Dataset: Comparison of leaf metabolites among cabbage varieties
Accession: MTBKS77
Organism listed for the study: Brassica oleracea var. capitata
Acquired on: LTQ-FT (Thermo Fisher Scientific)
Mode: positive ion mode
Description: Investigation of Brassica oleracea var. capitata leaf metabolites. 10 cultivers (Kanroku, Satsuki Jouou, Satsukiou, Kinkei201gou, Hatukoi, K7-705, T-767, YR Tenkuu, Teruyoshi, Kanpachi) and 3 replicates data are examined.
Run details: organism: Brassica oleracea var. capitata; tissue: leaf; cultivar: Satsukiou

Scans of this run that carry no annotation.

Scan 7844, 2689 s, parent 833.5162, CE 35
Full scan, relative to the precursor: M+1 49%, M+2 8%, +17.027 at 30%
**>50%** 573.441,810.092
**20-50%** 317.310,521.138,554.868,561.668,603.229,606.572,607.361,704.256,717.376,744.805,746.573,751.822,788.868,801.243,808.275,809.418,814.400,815.383,816.546
**5-20%** 335.285,487.334,503.190,576.260,576.962,670.781,792.362

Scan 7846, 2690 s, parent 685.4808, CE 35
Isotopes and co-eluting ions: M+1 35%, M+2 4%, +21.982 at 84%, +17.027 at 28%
**>50%** 573.369,587.233,667.409
**20-50%** 405.316,425.669,489.318,666.220
**5-20%** 256.224,257.128,323.028,349.400,373.370,447.068,471.823,473.120,484.579,493.435,517.557,531.400,582.497,605.473,606.781,607.410,612.690,625.606,642.898,653.721
**<5%** 583.473

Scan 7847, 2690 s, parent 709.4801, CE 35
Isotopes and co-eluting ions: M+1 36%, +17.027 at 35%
**>50%** 597.598
**5-20%** 596.744,691.469
**<5%** 579.179

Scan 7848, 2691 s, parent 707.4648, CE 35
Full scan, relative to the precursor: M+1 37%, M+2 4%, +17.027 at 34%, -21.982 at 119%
**>50%** 595.538
**5-20%** 609.302,689.435
**<5%** 341.363,395.415,469.364,521.399,568.501,613.619

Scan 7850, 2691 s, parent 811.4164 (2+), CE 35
**>50%** 736.608
**20-50%** 679.856,680.578
**5-20%** 666.128,722.673,737.526,788.105,793.548,801.782,1065.517,1066.544,1164.539,1165.628,1221.603
**<5%** 308.257,723.596,728.119,789.036,792.710,994.478,1166.581,1222.570

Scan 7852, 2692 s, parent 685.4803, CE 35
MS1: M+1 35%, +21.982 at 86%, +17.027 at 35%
**>50%** 317.163,573.310,587.402,666.558,668.161
**20-50%** 390.681,473.287,487.721,605.787,667.435
**5-20%** 234.130,416.289,465.157,502.316,503.862,512.469,524.501,527.703,529.610,569.288,571.526,572.294,579.471,626.561,627.382,629.831

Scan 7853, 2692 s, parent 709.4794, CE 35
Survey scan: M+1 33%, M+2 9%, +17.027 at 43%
**>50%** 596.729,597.492
**5-20%** 611.426,691.585
**<5%** 397.274,522.686,523.512,540.469,579.551,595.706

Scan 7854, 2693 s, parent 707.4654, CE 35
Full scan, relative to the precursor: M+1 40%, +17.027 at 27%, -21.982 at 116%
**>50%** 595.600
**5-20%** 594.926,613.583
**<5%** 479.499,553.633,573.628,577.548,593.567,609.566,616.635,671.574,689.410

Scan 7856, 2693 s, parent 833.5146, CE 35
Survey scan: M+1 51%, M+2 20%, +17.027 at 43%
**>50%** 759.239,809.501,810.138,815.506
**20-50%** 317.291,522.381,553.790,563.171,573.450,575.324,606.083,720.403,723.417,746.831,802.690,808.090,814.473,816.530
**5-20%** 336.338,403.036,472.968,590.470,599.276,671.789,747.490,752.464,782.532,787.914

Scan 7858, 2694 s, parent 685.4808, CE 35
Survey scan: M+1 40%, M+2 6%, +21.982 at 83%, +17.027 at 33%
**>50%** 573.257,587.304,667.179
**20-50%** 353.333,654.001
**5-20%** 233.246,292.217,313.392,340.880,436.486,481.743,485.511,591.412,605.560,614.317,625.609,626.607
**<5%** 441.965,499.223,502.001,531.174,609.286,624.673

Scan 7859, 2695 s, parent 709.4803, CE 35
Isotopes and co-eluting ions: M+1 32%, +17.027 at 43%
**>50%** 597.597
**20-50%** 596.595
**<5%** 595.480,690.568,691.559

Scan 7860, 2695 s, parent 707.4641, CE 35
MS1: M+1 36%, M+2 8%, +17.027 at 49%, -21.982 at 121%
**>50%** 595.569
**5-20%** 447.205,519.366,594.869,609.504
**<5%** 255.151,315.101,337.419,429.402,451.388,457.464,487.331,521.242,573.402,577.487,613.633,627.695,664.362,688.564
